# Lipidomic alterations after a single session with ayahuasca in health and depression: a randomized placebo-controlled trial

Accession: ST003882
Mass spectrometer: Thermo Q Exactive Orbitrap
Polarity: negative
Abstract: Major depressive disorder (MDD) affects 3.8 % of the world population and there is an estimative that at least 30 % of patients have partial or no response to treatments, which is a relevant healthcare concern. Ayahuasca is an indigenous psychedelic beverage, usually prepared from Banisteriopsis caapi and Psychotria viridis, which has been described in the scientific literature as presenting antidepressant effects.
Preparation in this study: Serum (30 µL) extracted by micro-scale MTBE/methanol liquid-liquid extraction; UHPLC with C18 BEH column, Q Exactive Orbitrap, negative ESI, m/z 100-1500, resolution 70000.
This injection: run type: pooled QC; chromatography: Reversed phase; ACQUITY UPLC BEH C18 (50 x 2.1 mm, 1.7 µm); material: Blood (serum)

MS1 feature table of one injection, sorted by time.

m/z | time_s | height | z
530.3013 | 423 | 9.4e4 | -
846.6144 | 423 | 8.2e4 | -
311.2954 | 423 | 8.0e4 | -
316.9248 | 423 | 7.8e4 | -
636.3491 | 424 | 2.7e5 | 1
141.0626 | 424 | 1.3e5 | -
217.0903 | 424 | 1.2e5 | -
267.2329 | 424 | 1.2e5 | -
159.9755 | 424 | 8.4e4 | -
712.3354 | 425 | 1.1e5 | -
285.2072 | 425 | 9.6e4 | -
197.1182 | 425 | 8.6e4 | -
508.8126 | 425 | 8.5e4 | -
146.9184 | 425 | 8.3e4 | -
389.1817 | 425 | 7.7e4 | -
255.1238 | 426 | 7.7e4 | -
369.3009 | 427 | 8.7e4 | -
403.3067 | 427 | 7.8e4 | -
393.2777 | 428 | 1.6e5 | -
216.9888 | 428 | 1.3e5 | -
391.3157 | 428 | 1.1e5 | -
412.8736 | 428 | 8.7e4 | -
127.0764 | 428 | 8.6e4 | -
365.8887 | 428 | 1.3e5 | -
187.1339 | 428 | 8.4e4 | -
206.9804 | 428 | 7.9e4 | -
171.0200 | 429 | 8.9e4 | -
539.3463 | 429 | 8.3e4 | -
572.8044 | 429 | 8.2e4 | -
372.8656 | 429 | 8.1e4 | -
183.0330 | 429 | 8.0e4 | -
161.0456 | 429 | 8.0e4 | -
358.9510 | 429 | 7.6e4 | -
465.2797 | 430 | 1.4e5 | -
112.0016 | 430 | 1.0e5 | -
301.1292 | 430 | 8.0e4 | -
131.0614 | 430 | 7.8e4 | -
146.9599 | 431 | 1.6e5 | -
375.1665 | 431 | 8.9e4 | -
140.9862 | 431 | 8.9e4 | -
